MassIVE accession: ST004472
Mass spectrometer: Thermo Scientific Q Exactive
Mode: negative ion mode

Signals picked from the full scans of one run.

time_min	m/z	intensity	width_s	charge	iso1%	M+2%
11.39	281.107	2.6e5	10	-	-	-
11.39	210.999	2.4e5	36	-	-	-
11.39	258.083	2.0e5	18	-	-	-
11.39	232.038	1.9e5	7	-	-	-
11.39	208.985	1.8e5	7	-	-	-
11.39	190.039	1.5e5	16	-	-	-
11.39	313.119	1.3e5	10	-	-	-
11.39	108.029	1.1e5	10	-	-	-
11.39	94.030	9.1e4	11	-	-	-
11.39	292.033	6.9e4	14	-	-	-
11.39	109.029	6.8e4	7	-	-	-
11.39	86.025	6.6e4	142	-	-	-
11.39	251.097	6.1e4	6	-	-	-
11.39	122.024	6.0e4	34	-	-	-
11.39	183.974	5.8e4	7	-	-	-
11.39	228.087	4.7e4	6	-	-	-
11.39	294.029	4.1e4	10	-	-	-
11.39	132.045	4.1e4	27	-	-	-
11.41	215.837	2.1e5	16	-	-	-
11.41	393.086	1.6e5	10	-	-	-
11.41	221.800	1.1e5	13	-	-	-
11.41	319.127	1.0e5	11	-	-	-
11.41	217.835	1.0e5	16	-	-	-
11.41	223.798	9.8e4	13	-	-	-
11.41	148.906	9.6e4	29	-	-	-
11.41	215.997	9.3e4	14	-	-	-
11.41	289.108	8.4e4	10	-	-	-
11.41	203.868	8.2e4	13	-	-	-
11.41	214.048	8.0e4	13	-	-	-
11.41	349.091	6.3e4	10	-	-	-
11.41	379.091	6.2e4	11	-	-	-
11.41	534.151	6.2e4	11	-	-	-
11.41	560.164	5.8e4	6	-	-	-
11.41	180.030	5.6e4	11	-	-	-
11.41	171.041	5.5e4	7	-	-	-
11.41	136.893	5.3e4	26	-	-	-
11.41	415.067	5.0e4	11	-	-	-
11.41	354.086	4.8e4	14	-	-	-
11.41	79.957	4.6e4	6	-	-	-
11.41	180.041	4.3e4	53	-	-	-
11.41	142.014	4.1e4	8	-	-	-
11.41	185.118	3.8e4	75	-	-	-
11.41	155.947	3.8e4	24	-	-	-
11.41	183.102	3.8e4	18	-	-	-
11.44	117.115	2.4e5	7	-	-	-
11.44	379.112	2.3e5	8	-	-	-
11.44	214.833	2.2e5	13	-	-	-
11.44	156.064	2.1e5	14	-	-	-
11.44	233.150	1.7e5	10	-	-	-
11.44	236.105	1.2e5	21	-	-	-
11.44	205.004	1.1e5	11	-	-	-
11.44	221.154	1.1e5	23	-	-	-
11.44	247.990	8.4e4	24	-	-	-
11.44	123.946	8.0e4	33	-	-	-
11.44	216.830	7.3e4	14	-	-	-
11.44	155.082	6.5e4	10	-	-	-
11.44	425.123	4.7e4	20	-	-	-
11.44	283.020	4.5e4	14	-	-	-
11.44	118.051	4.3e4	18	-	-	-
11.44	251.067	4.2e4	11	-	-	-
11.44	78.919	3.7e4	45	-	-	-
11.46	255.132	3.1e5	13	1	10	-
11.46	212.834	2.9e5	13	-	-	-
11.46	76.970	2.3e5	30	-	-	-
11.46	135.894	2.0e5	27	-	-	-
11.46	254.106	1.8e5	13	-	-	-
11.46	99.926	1.4e5	24	-	-	-
11.46	120.016	1.2e5	18	-	-	-
11.46	224.165	1.1e5	26	-	-	-
11.46	95.980	1.1e5	31	-	-	-
11.46	236.096	9.7e4	14	-	-	-
11.46	200.054	8.8e4	16	-	-	-
11.46	331.118	8.5e4	10	-	-	-
11.46	205.867	7.8e4	16	-	-	-
11.46	192.061	7.3e4	8	-	-	-
11.46	137.892	6.9e4	26	-	-	-
11.46	100.933	6.7e4	11	-	-	-
11.46	225.051	6.2e4	17	-	-	-
11.46	210.015	5.8e4	28	-	-	-
11.46	220.971	5.8e4	16	-	-	-
11.46	159.066	5.7e4	29	-	-	-
11.46	315.141	5.2e4	10	-	-	-
11.46	74.999	4.9e4	11	-	-	-
11.46	263.082	4.4e4	21	-	-	-
11.46	157.050	4.3e4	48	-	-	-
11.48	222.015	1.9e5	31	-	-	-
11.48	132.900	1.1e5	26	-	-	-
11.48	96.977	9.3e4	21	-	-	-
11.48	315.113	8.5e4	8	-	-	-
11.48	123.858	8.0e4	18	-	-	-
11.48	168.066	7.4e4	10	-	-	-
11.48	235.181	6.9e4	24	-	-	-
11.48	225.795	6.9e4	17	-	-	-
11.48	215.032	6.2e4	11	-	-	-
11.48	280.077	5.7e4	16	-	-	-
11.48	139.043	5.4e4	19	-	-	-
11.48	176.983	5.1e4	14	-	-	-
11.48	80.917	5.0e4	36	-	-	-
11.48	371.111	4.9e4	11	-	-	-
11.48	130.135	4.8e4	13	-	-	-
11.48	242.051	4.7e4	14	-	-	-
11.48	200.023	4.3e4	11	-	-	-
11.48	295.125	4.2e4	10	-	-	-
11.48	352.213	4.0e4	24	-	-	-
11.51	171.066	2.3e5	11	-	-	-
11.51	174.030	1.7e5	17	-	-	-
11.51	173.056	1.1e5	7	-	-	-
11.51	238.067	1.1e5	14	-	-	-
11.51	92.928	1.0e5	16	-	-	-
11.51	356.171	1.0e5	23	-	-	-
11.51	94.925	8.0e4	14	-	-	-
11.51	176.027	6.6e4	14	-	-	-
11.51	121.014	6.0e4	24	-	-	-
11.51	196.025	5.6e4	21	-	-	-
11.51	302.155	4.9e4	10	-	-	-
11.51	327.181	4.8e4	26	-	-	-
11.51	126.859	4.1e4	34	-	-	-
11.51	309.170	4.1e4	13	-	-	-
11.51	227.005	3.9e4	45	-	-	-
11.53	225.015	2.7e5	24	-	-	-
11.53	114.056	8.5e4	20	-	-	-
11.53	157.098	7.8e4	13	-	-	-
11.53	286.912	6.5e4	19	-	-	-
11.53	262.028	5.2e4	14	-	-	-
11.53	209.934	4.9e4	23	-	-	-
11.53	260.007	4.3e4	11	-	-	-
11.53	185.081	3.9e4	27	-	-	-
11.53	175.001	3.8e4	14	-	-	-
11.55	116.086	1.2e5	11	-	-	-
11.55	166.014	9.4e4	44	-	-	-
11.55	232.979	7.2e4	30	-	-	-
11.55	164.035	5.4e4	36	-	-	-
11.55	329.152	5.4e4	18	-	-	-
11.55	173.957	4.9e4	27	-	-	-
11.55	145.050	4.1e4	77	-	-	-
11.58	210.931	1.6e5	24	-	-	-
11.58	141.070	6.4e4	19	-	-	-
11.58	252.978	5.4e4	22	-	-	-
11.58	176.983	4.4e4	16	-	-	-
11.60	154.947	2.5e5	29	-	-	-
11.60	290.037	4.5e4	14	-	-	-
11.63	224.056	6.8e4	9	-	-	-
11.63	192.911	3.8e4	22	-	-	-
11.65	250.981	1.4e5	30	-	-	-
11.65	272.883	7.1e4	19	-	-	-
11.65	232.924	5.9e4	16	-	-	-
11.65	188.905	5.9e4	34	-	-	-
11.67	165.019	3.0e5	13	1	9	-
11.67	196.994	1.8e5	23	-	-	-
11.67	313.931	1.2e5	14	-	-	-
11.67	204.970	7.8e4	15	-	-	-
11.67	101.981	4.8e4	17	-	-	-
11.70	187.097	1.2e5	9	-	-	-
11.70	195.906	1.0e5	22	-	-	-
11.70	201.049	6.7e4	19	-	-	-
11.72	99.006	2.7e5	33	-	-	-
11.72	181.009	1.4e5	20	-	-	-
11.72	143.991	8.8e4	20	-	-	-
11.72	320.047	6.6e4	12	-	-	-
11.72	256.995	6.4e4	15	-	-	-
11.75	236.953	2.0e5	29	-	-	-
11.75	347.140	9.9e4	7	-	-	-
11.75	246.981	5.1e4	26	-	-	-
11.77	348.139	2.9e5	12	1	9	-
11.77	160.089	9.3e4	17	-	-	-
11.80	283.141	6.9e4	13	-	-	-
11.82	285.001	2.5e5	9	-	-	-
11.82	116.972	1.6e5	22	-	-	-
11.82	312.988	1.3e5	13	-	-	-
11.82	192.958	5.7e4	19	-	-	-
11.84	72.993	3.8e5	31	-	-	-
11.84	184.996	2.3e5	9	-	-	-
11.84	131.044	1.8e5	4	-	-	-
11.84	248.195	1.6e5	6	-	-	-
11.84	225.054	8.9e4	4	-	-	-
11.84	158.033	4.5e4	7	-	-	-
11.84	240.155	3.9e4	11	-	-	-
11.87	73.029	4.4e5	142	-	-	-
11.87	73.020	2.7e5	4	-	-	-
11.87	104.034	2.0e5	6	-	-	-
11.87	247.946	1.7e5	9	-	-	-
11.87	145.030	9.5e4	11	-	-	-
11.87	207.058	9.2e4	13	-	-	-
11.87	475.133	7.8e4	14	-	-	-
11.87	407.136	7.0e4	13	-	-	-
11.87	140.964	6.7e4	19	-	-	-
11.87	141.071	5.5e4	10	-	-	-
11.87	250.144	4.3e4	30	-	-	-
11.89	143.023	3.6e5	24	-	-	-
11.89	470.227	2.8e5	15	-	-	-
11.89	158.939	1.5e5	18	-	-	-
11.89	199.055	1.2e5	35	-	-	-
11.89	141.070	7.4e4	23	-	-	-
11.89	170.082	6.5e4	11	-	-	-
11.89	469.224	5.6e4	11	-	-	-
11.89	285.148	5.4e4	13	-	-	-
11.89	534.222	5.1e4	7	-	-	-
11.89	267.000	4.8e4	17	-	-	-
11.89	331.096	4.8e4	7	-	-	-
11.89	283.053	4.7e4	31	-	-	-
11.89	120.987	4.4e4	43	-	-	-
11.89	229.009	4.4e4	29	-	-	-
11.89	130.135	4.3e4	21	-	-	-
11.91	92.006	3.2e5	6	-	-	-
11.91	220.946	3.1e5	6	-	-	-
11.91	244.973	2.8e5	7	-	-	-
11.91	334.127	1.9e5	22	-	-	-
11.91	212.834	1.4e5	28	-	-	-
11.91	118.000	1.4e5	7	-	-	-
11.91	105.003	8.6e4	7	-	-	-
11.91	128.004	7.4e4	13	-	-	-
11.91	203.868	6.5e4	15	-	-	-
11.91	305.023	6.0e4	14	-	-	-
11.91	343.074	5.8e4	13	-	-	-
11.91	221.800	5.1e4	8	-	-	-
11.91	377.079	4.0e4	10	-	-	-
11.91	251.047	3.9e4	13	-	-	-
11.94	77.015	1.8e5	14	-	-	-
11.94	223.157	1.7e5	25	-	-	-
11.94	221.154	1.4e5	27	-	-	-
11.94	382.145	1.1e5	18	-	-	-
11.94	246.065	7.0e4	11	-	-	-
11.94	220.154	4.8e4	15	-	-	-
11.94	221.090	4.4e4	19	-	-	-
11.96	156.077	4.5e4	7	-	-	-
11.98	110.045	3.2e5	7	-	-	-
11.98	196.061	3.0e5	32	-	-	-
11.98	277.087	1.5e5	29	-	-	-
11.98	299.006	1.3e5	21	-	-	-
11.98	402.107	1.2e5	14	-	-	-
11.98	301.151	9.5e4	22	-	-	-
11.98	200.020	9.1e4	7	-	-	-
12.01	123.005	4.2e5	10	-	-	-
12.01	250.076	3.7e5	32	-	-	-
12.01	166.996	3.7e5	19	-	-	-
12.01	102.046	3.3e5	8	-	-	-
12.01	105.003	3.1e5	21	-	-	-
12.01	219.009	2.9e5	14	-	-	-
12.01	148.997	2.4e5	19	-	-	-
12.01	183.993	2.3e5	19	-	-	-
12.01	370.931	2.3e5	18	-	-	-
12.01	222.944	2.2e5	14	-	-	-
12.01	247.947	1.8e5	15	-	-	-
12.01	365.146	1.4e5	24	-	-	-
12.01	275.108	1.1e5	15	-	-	-
12.01	222.059	9.4e4	13	-	-	-
12.01	265.002	9.0e4	34	-	-	-
12.01	89.991	8.4e4	19	-	-	-
12.01	180.059	7.8e4	8	-	-	-
12.01	232.013	7.4e4	14	-	-	-
12.01	303.158	6.4e4	21	-	-	-
12.01	154.001	6.4e4	19	-	-	-
12.03	76.028	1.7e5	19	-	-	-
12.03	377.138	1.4e5	27	-	-	-
12.03	159.077	1.4e5	20	-	-	-
12.03	307.113	1.2e5	15	-	-	-
12.03	161.045	1.2e5	15	-	-	-
12.03	378.909	1.1e5	15	-	-	-
12.03	136.001	1.0e5	21	-	-	-
12.03	484.243	7.8e4	13	-	-	-
12.05	123.092	4.0e5	20	-	-	-
12.05	267.079	3.8e5	35	-	-	-
12.05	105.072	3.0e5	11	-	-	-
12.05	125.052	2.4e5	19	-	-	-
12.05	316.170	2.3e5	22	-	-	-
12.05	119.035	2.2e5	25	-	-	-
12.05	149.113	2.1e5	14	-	-	-
12.05	228.082	1.9e5	10	-	-	-
12.05	215.032	1.8e5	27	-	-	-
12.05	393.141	1.4e5	35	-	-	-
12.05	113.024	1.4e5	19	-	-	-
12.05	71.013	1.3e5	19	-	-	-
12.05	379.383	1.0e5	11	-	-	-
12.05	174.037	9.8e4	31	-	-	-
12.05	397.155	9.5e4	8	-	-	-
12.05	281.037	9.4e4	11	-	-	-
12.05	136.102	9.2e4	18	-	-	-
12.05	563.229	9.1e4	11	-	-	-
12.05	91.003	8.6e4	11	-	-	-
12.05	121.041	8.0e4	8	-	-	-
12.05	326.097	7.3e4	13	-	-	-
12.05	242.052	7.3e4	37	-	-	-
12.05	376.142	7.2e4	6	-	-	-
12.05	80.916	6.5e4	15	-	-	-
12.05	200.087	6.4e4	7	-	-	-
12.05	92.021	4.5e4	17	-	-	-
12.08	153.059	4.0e5	21	-	-	-
12.08	479.259	3.9e5	28	1	19	-
12.08	239.077	2.9e5	18	-	-	-
12.08	371.386	2.7e5	13	-	-	-
12.08	281.107	2.6e5	22	1	9	-
12.08	86.051	2.3e5	21	-	-	-
12.08	219.046	2.3e5	24	-	-	-
12.08	327.088	1.9e5	22	-	-	-
12.08	413.116	1.8e5	20	-	-	-
12.08	401.115	1.7e5	24	-	-	-
12.08	278.118	1.7e5	15	-	-	-
12.08	365.139	1.6e5	15	-	-	-
12.08	350.155	1.5e5	21	-	-	-
12.08	261.092	1.5e5	18	-	-	-
12.08	317.117	1.3e5	20	-	-	-
12.08	248.195	1.2e5	21	-	-	-
12.08	171.102	1.1e5	154	-	-	-
12.08	156.066	1.1e5	21	-	-	-
12.08	372.160	1.0e5	15	-	-	-
12.08	402.161	8.5e4	11	-	-	-
12.08	138.067	7.5e4	11	-	-	-
12.08	230.078	7.3e4	20	-	-	-
12.08	217.029	7.3e4	20	-	-	-
12.08	116.034	3.8e4	27	-	-	-
12.10	110.045	4.1e5	11	-	-	-
12.10	91.058	4.0e5	14	-	-	-
12.10	369.153	3.8e5	17	-	-	-
12.10	243.090	3.7e5	17	-	-	-
12.10	77.015	3.3e5	32	-	-	-
12.10	186.077	2.9e5	21	-	-	-
12.10	225.054	2.3e5	22	-	-	-
12.10	151.059	2.1e5	18	-	-	-
12.10	223.155	2.0e5	20	-	-	-
12.10	343.065	1.5e5	29	-	-	-
12.10	107.042	1.4e5	19	-	-	-
12.10	373.125	1.2e5	8	-	-	-
12.10	182.066	1.1e5	11	-	-	-
12.10	138.056	1.1e5	11	-	-	-
12.10	353.149	9.3e4	7	-	-	-
12.10	247.949	9.0e4	13	-	-	-
12.10	93.038	8.8e4	7	-	-	-
12.10	147.048	8.5e4	17	-	-	-
12.10	308.128	8.2e4	13	-	-	-
12.10	433.159	7.7e4	10	-	-	-
12.10	107.053	7.1e4	14	-	-	-
12.10	395.105	3.9e4	14	-	-	-
12.12	72.993	4.0e5	10	-	-	-
12.12	117.033	3.3e5	21	-	-	-
12.12	104.062	3.1e5	19	-	-	-
12.12	232.076	2.0e5	19	-	-	-
12.12	121.032	1.7e5	28	-	-	-
12.12	371.391	1.6e5	13	-	-	-
12.12	430.177	1.4e5	15	-	-	-
12.12	165.059	1.3e5	17	-	-	-
12.12	249.068	9.8e4	24	-	-	-
12.12	116.032	8.7e4	25	-	-	-
12.12	168.066	7.7e4	8	-	-	-
12.12	279.058	7.1e4	10	-	-	-
12.12	219.945	5.3e4	29	-	-	-
12.15	123.004	3.8e5	13	-	-	-
12.15	99.027	2.7e5	15	-	-	-
12.15	120.045	2.4e5	19	-	-	-
12.15	88.039	2.3e5	21	-	-	-
12.15	229.066	1.8e5	25	-	-	-
12.15	130.041	1.7e5	17	-	-	-
12.15	379.379	1.2e5	18	-	-	-
12.15	103.031	8.4e4	11	-	-	-
12.15	73.996	6.7e4	21	-	-	-
12.15	154.123	5.4e4	22	-	-	-
12.15	210.076	4.0e4	14	-	-	-
12.17	167.134	4.2e5	14	-	-	-
12.17	219.009	2.8e5	18	-	-	-
12.17	183.060	2.5e5	27	-	-	-
12.17	211.072	1.7e5	25	-	-	-
12.17	185.047	1.5e5	7	-	-	-
12.17	214.072	1.1e5	24	-	-	-
12.17	143.035	9.9e4	6	-	-	-
12.17	287.090	9.8e4	11	-	-	-
12.17	116.025	9.2e4	7	-	-	-
12.17	220.153	4.8e4	27	-	-	-
12.19	564.224	1.9e5	20	-	-	-
12.19	152.055	1.5e5	20	-	-	-
12.19	453.162	1.2e5	22	-	-	-
12.19	378.912	1.1e5	11	-	-	-
12.19	137.027	7.9e4	30	-	-	-
12.19	222.054	7.3e4	18	-	-	-
12.19	119.045	6.3e4	20	-	-	-
12.19	273.103	5.7e4	29	-	-	-
12.19	267.067	4.4e4	17	-	-	-
12.19	185.024	4.1e4	6	-	-	-
12.22	165.019	2.6e5	8	-	-	-
12.22	212.068	2.4e5	27	-	-	-
12.22	156.027	1.8e5	38	-	-	-
12.22	214.833	1.1e5	11	-	-	-
12.22	108.029	7.9e4	17	-	-	-
12.22	128.071	7.4e4	23	-	-	-
12.22	181.054	7.4e4	31	-	-	-
12.22	147.039	4.6e4	74	-	-	-
12.22	185.118	3.8e4	20	-	-	-
12.24	143.023	3.1e5	17	-	-	-
12.24	564.233	2.2e5	25	-	-	-
12.24	243.082	1.5e5	25	-	-	-
12.24	152.046	1.4e5	25	-	-	-
12.24	201.071	1.4e5	31	-	-	-
12.24	262.123	1.2e5	10	-	-	-
12.24	267.000	5.1e4	20	-	-	-
12.24	196.025	4.7e4	8	-	-	-
12.24	400.155	4.6e4	20	-	-	-
12.24	144.066	4.3e4	49	-	-	-
12.24	136.862	3.9e4	18	-	-	-
12.26	205.051	1.1e5	15	-	-	-
12.26	312.988	9.6e4	26	-	-	-
12.26	256.236	7.3e4	48	-	-	-
12.26	258.073	4.8e4	11	-	-	-
